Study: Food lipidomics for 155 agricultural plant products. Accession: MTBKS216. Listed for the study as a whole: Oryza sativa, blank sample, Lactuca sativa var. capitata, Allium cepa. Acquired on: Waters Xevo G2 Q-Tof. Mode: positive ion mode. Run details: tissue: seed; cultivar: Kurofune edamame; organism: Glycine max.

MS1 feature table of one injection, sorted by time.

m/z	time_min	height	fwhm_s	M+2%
171.101	13.77	9.9e2	6	-
195.098	13.77	6.9e2	2	-
190.950	13.77	6.6e2	1	-
181.124	13.77	5.6e2	4	-
190.962	13.77	1.1e3	2	-
209.117	13.77	9.2e2	12	-
255.124	13.77	7.8e2	6	-
185.081	13.77	6.4e2	8	-
218.136	13.77	6.3e2	2	-
256.157	13.77	6.0e2	5	-
217.109	13.77	5.9e2	2	-
188.958	13.77	1.7e3	6	-
267.156	13.77	8.2e2	3	-
269.176	13.77	6.8e2	2	-
167.104	13.78	1.2e3	5	-
271.185	13.78	1.1e3	2	-
260.150	13.78	1.1e3	7	-
246.167	13.78	8.1e2	3	-
267.145	13.78	7.3e2	2	-
139.049	13.79	9.7e2	11	-
195.140	13.79	7.2e2	3	-
111.082	13.79	5.7e2	5	-
201.113	13.80	8.4e2	9	-
195.121	13.80	6.2e2	5	-
167.068	13.80	6.1e2	2	-
251.185	13.80	7.6e2	7	-
288.179	13.80	1.0e3	7	-
244.154	13.80	1.0e3	2	-
293.180	13.80	5.8e2	2	-
225.109	13.80	5.6e2	2	-
182.191	13.80	5.5e2	4	-
223.137	13.81	1.2e3	2	-
215.127	13.81	8.3e2	8	-
139.075	13.81	9.8e2	5	-
213.115	13.81	7.5e2	2	-
269.175	13.81	7.1e2	2	-
185.084	13.81	5.6e2	3	-
271.193	13.81	5.5e2	2	-
134.119	13.81	5.4e2	2	-
228.195	13.82	1.1e3	3	-
137.094	13.82	7.5e2	1	-
253.098	13.82	7.3e2	1	-
218.144	13.82	6.4e2	2	-
197.115	13.83	1.4e3	4	-
187.093	13.83	1.0e3	3	-
227.193	13.83	8.1e2	2	-
274.165	13.83	8.1e2	4	-
318.193	13.83	6.2e2	1	-
213.147	13.83	8.2e2	3	-
111.084	13.83	5.7e2	2	-
171.149	13.84	1.0e3	13	-
171.101	13.84	9.3e2	3	-
227.201	13.84	5.5e2	5	-
190.957	13.84	1.3e3	10	-
253.144	13.84	8.9e2	5	-
281.177	13.84	6.4e2	2	-
228.199	13.84	1.2e3	4	-
283.150	13.84	8.6e2	4	-
185.081	13.84	7.0e2	4	-
318.186	13.84	6.9e2	2	-
187.096	13.84	6.2e2	2	-
257.137	13.85	6.0e2	5	-
267.130	13.86	7.4e2	2	-
271.189	13.86	7.3e2	3	-
195.137	13.86	6.1e2	8	-
225.148	13.86	6.0e2	5	-
262.167	13.86	5.7e2	2	-
260.148	13.86	1.1e3	5	-
237.149	13.86	8.2e2	2	-
253.178	13.86	7.2e2	5	-
245.137	13.86	7.1e2	4	-
213.151	13.86	6.8e2	8	-
111.079	13.86	6.0e2	2	-
179.104	13.87	9.3e2	5	-
129.101	13.87	9.1e2	3	-
165.089	13.87	6.2e2	2	-
199.168	13.87	1.1e3	1	-
246.169	13.87	8.7e2	6	-
183.134	13.87	6.6e2	2	-
193.120	13.87	5.7e2	4	-
141.091	13.88	9.8e2	4	-
193.143	13.88	6.5e2	2	-
243.124	13.88	6.1e2	5	-
255.194	13.88	6.6e2	6	-
197.154	13.88	6.4e2	3	-
253.109	13.89	5.6e2	2	-
253.143	13.89	1.3e3	2	-
251.184	13.89	1.0e3	2	-
170.129	13.90	1.7e3	12	-
188.957	13.90	1.2e3	7	-
213.144	13.90	6.8e2	2	-
246.161	13.90	5.8e2	1	-
255.160	13.91	1.3e3	10	-
271.152	13.91	8.6e2	2	-
199.096	13.91	5.6e2	3	-
241.144	13.91	1.0e3	4	-
187.094	13.91	8.2e2	3	-
269.176	13.91	7.2e2	3	-
137.099	13.91	5.9e2	2	-
271.156	13.91	5.8e2	2	-
